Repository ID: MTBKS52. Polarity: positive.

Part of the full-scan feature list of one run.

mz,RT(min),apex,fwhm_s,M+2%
688.623,15.67,3.5e1,6,-
138.982,15.67,1.7e1,3,-
660.596,15.68,4.9e1,19,-
243.877,15.68,4.7e1,14,-
630.538,15.68,3.8e1,5,-
619.546,15.68,3.6e1,3,-
631.551,15.68,2.7e1,4,-
516.388,15.68,2.0e1,4,-
654.627,15.68,1.5e1,3,-
182.966,15.69,4.8e1,8,-
512.482,15.69,4.7e1,17,-
704.661,15.69,3.9e1,4,-
678.637,15.69,3.9e1,4,-
484.454,15.69,3.2e1,6,-
699.621,15.69,1.6e1,3,-
483.445,15.69,1.1e1,3,-
577.522,15.69,4.1e1,5,-
453.752,15.69,1.7e1,7,-
666.619,15.70,3.8e1,5,-
688.610,15.70,3.0e1,4,-
482.432,15.70,2.5e1,4,-
703.640,15.70,1.9e1,4,-
495.438,15.70,1.4e1,5,-
113.969,15.70,9.2e0,4,-
656.566,15.71,4.1e1,6,-
508.459,15.71,4.0e1,4,-
581.547,15.71,3.4e1,9,-
575.489,15.71,3.2e1,4,-
523.468,15.71,2.5e1,11,-
665.621,15.71,2.5e1,5,-
529.513,15.71,1.2e1,6,-
338.325,15.72,4.5e1,5,-
551.501,15.72,4.0e1,5,-
563.492,15.72,3.9e1,6,-
100.019,15.72,3.3e1,8,-
569.546,15.72,3.3e1,14,-
427.279,15.72,2.7e1,8,-
525.489,15.72,2.7e1,15,-
694.656,15.72,2.2e1,8,-
464.392,15.72,1.4e1,7,-
740.608,15.72,1.3e1,6,-
546.458,15.73,4.1e1,7,-
649.605,15.73,3.5e1,4,-
671.572,15.73,1.8e1,4,-
138.977,15.73,1.5e1,4,-
616.537,15.74,5.6e1,15,-
560.480,15.74,4.9e1,8,-
182.961,15.74,4.2e1,7,-
586.493,15.74,3.3e1,4,-
539.496,15.74,3.2e1,5,-
229.137,15.74,2.0e1,6,-
273.155,15.74,1.3e1,2,-
765.379,15.74,1.3e1,5,-
610.584,15.75,5.5e1,8,-
670.578,15.75,3.5e1,6,-
568.402,15.75,2.7e1,6,-
441.277,15.75,2.5e1,6,-
165.994,15.75,2.1e1,5,-
726.605,15.75,2.0e1,4,-
129.987,15.75,1.3e1,4,-
595.558,15.75,4.1e1,3,-
573.365,15.75,3.6e1,5,-
690.627,15.75,3.3e1,10,-
284.904,15.75,3.2e1,5,-
146.983,15.75,3.0e1,9,-
515.337,15.75,2.3e1,4,-
715.134,15.75,1.6e1,3,-
722.688,15.75,1.4e1,5,-
614.518,15.76,4.1e1,16,-
506.436,15.76,2.2e1,6,-
642.545,15.77,3.9e1,4,-
615.528,15.77,3.0e1,9,-
584.556,15.77,2.4e1,2,-
682.586,15.77,2.0e1,4,-
383.256,15.77,1.7e1,4,-
499.479,15.77,1.3e1,5,-
485.315,15.78,4.9e1,3,-
621.571,15.78,4.6e1,4,-
644.569,15.78,4.5e1,14,-
496.454,15.78,2.9e1,4,-
101.017,15.78,1.9e1,6,-
507.435,15.78,1.8e1,4,-
458.443,15.78,1.6e1,3,-
593.537,15.79,5.1e1,12,-
534.464,15.79,4.7e1,8,-
607.545,15.79,4.1e1,8,-
635.573,15.79,4.1e1,8,-
673.590,15.79,3.3e1,8,-
704.648,15.79,3.0e1,5,-
631.550,15.79,2.8e1,4,-
500.477,15.79,2.1e1,4,-
734.678,15.79,1.9e1,6,-
740.643,15.79,1.3e1,5,-
619.553,15.80,4.6e1,6,-
628.534,15.80,3.7e1,5,-
555.526,15.80,3.4e1,8,-
703.628,15.80,3.0e1,4,-
145.956,15.80,2.5e1,4,-
720.672,15.80,2.2e1,5,-
621.386,15.80,2.0e1,6,-
517.421,15.80,1.6e1,5,-
678.636,15.80,4.2e1,7,-
600.500,15.80,4.2e1,4,-
520.460,15.80,4.1e1,10,-
672.584,15.80,3.9e1,4,-
561.476,15.80,3.0e1,3,-
532.452,15.80,2.9e1,6,-
482.431,15.80,2.4e1,4,-
570.463,15.80,2.2e1,3,-
468.432,15.80,1.7e1,5,-
662.611,15.81,5.8e1,18,-
539.507,15.81,4.6e1,14,-
650.601,15.82,5.8e1,15,-
551.496,15.82,4.6e1,6,-
702.621,15.82,3.3e1,5,-
535.460,15.82,3.0e1,12,-
717.638,15.82,2.1e1,4,-
524.379,15.82,2.1e1,6,-
624.597,15.83,5.4e1,7,-
674.602,15.83,4.8e1,7,-
628.547,15.83,4.3e1,7,-
508.446,15.83,4.2e1,17,-
243.882,15.83,3.7e1,17,-
601.510,15.83,2.7e1,7,-
705.637,15.83,2.3e1,7,-
685.578,15.83,2.2e1,7,-
215.120,15.83,2.2e1,5,-
245.877,15.83,1.6e1,4,-
265.951,15.83,1.4e1,5,-
114.020,15.83,1.1e1,3,-
546.464,15.84,4.5e1,8,-
520.452,15.84,3.2e1,5,-
597.569,15.84,2.9e1,7,-
928.185,15.84,1.5e1,3,-
683.549,15.84,1.3e1,4,-
658.581,15.85,4.8e1,4,-
499.485,15.85,1.7e1,3,-
825.635,15.85,1.6e1,8,-
565.514,15.86,4.6e1,14,-
643.551,15.86,3.4e1,6,-
570.555,15.86,3.1e1,5,-
100.015,15.86,2.7e1,8,-
523.456,15.86,2.7e1,5,-
573.458,15.86,2.5e1,4,-
504.432,15.86,1.5e1,4,-
171.152,15.86,1.0e1,4,-
496.453,15.86,3.6e1,6,-
639.606,15.86,3.2e1,6,-
102.134,15.86,1.7e1,11,-
101.015,15.86,1.7e1,3,-
507.445,15.86,1.3e1,3,-
165.997,15.86,1.0e1,4,-
124.090,15.86,9.0e0,10,-
670.576,15.87,3.1e1,6,-
533.439,15.87,1.9e1,9,-
676.619,15.88,5.6e1,17,-
485.311,15.88,5.4e1,6,-
512.484,15.88,3.8e1,4,-
539.499,15.88,3.7e1,3,-
726.617,15.88,2.8e1,5,-
718.650,15.88,2.6e1,7,-
157.085,15.88,1.4e1,3,-
614.514,15.89,4.4e1,6,-
537.477,15.89,3.4e1,4,-
145.960,15.89,2.4e1,24,-
101.515,15.89,2.3e1,6,-
627.508,15.89,1.7e1,4,-
513.498,15.89,1.6e1,12,-
662.615,15.90,5.7e1,4,-
631.559,15.90,3.2e1,4,-
647.575,15.90,3.1e1,9,-
611.591,15.90,3.0e1,12,-
514.498,15.90,2.0e1,7,-
927.173,15.90,2.0e1,9,-
681.664,15.90,1.9e1,8,-
129.990,15.90,1.6e1,8,-
158.962,15.90,1.1e1,3,-
397.267,15.91,5.4e1,5,-
637.596,15.91,4.7e1,3,-
522.452,15.91,4.7e1,6,-
591.526,15.91,4.4e1,4,-
534.472,15.91,4.2e1,9,-
498.473,15.91,3.2e1,6,-
165.991,15.91,1.5e1,4,-
454.405,15.91,1.0e1,5,-
652.609,15.91,5.3e1,5,-
609.564,15.91,5.0e1,12,-
644.569,15.91,4.7e1,5,-
586.485,15.91,3.6e1,7,-
621.564,15.92,5.3e1,15,-
652.619,15.92,4.4e1,4,-
563.498,15.92,4.0e1,11,-
661.588,15.92,3.5e1,5,-
499.455,15.92,1.4e1,6,-
658.581,15.93,5.3e1,6,-
688.617,15.93,4.2e1,6,-
665.608,15.93,3.4e1,5,-
570.550,15.93,2.9e1,2,-
185.119,15.93,1.3e1,4,-
861.393,15.93,9.1e0,3,-
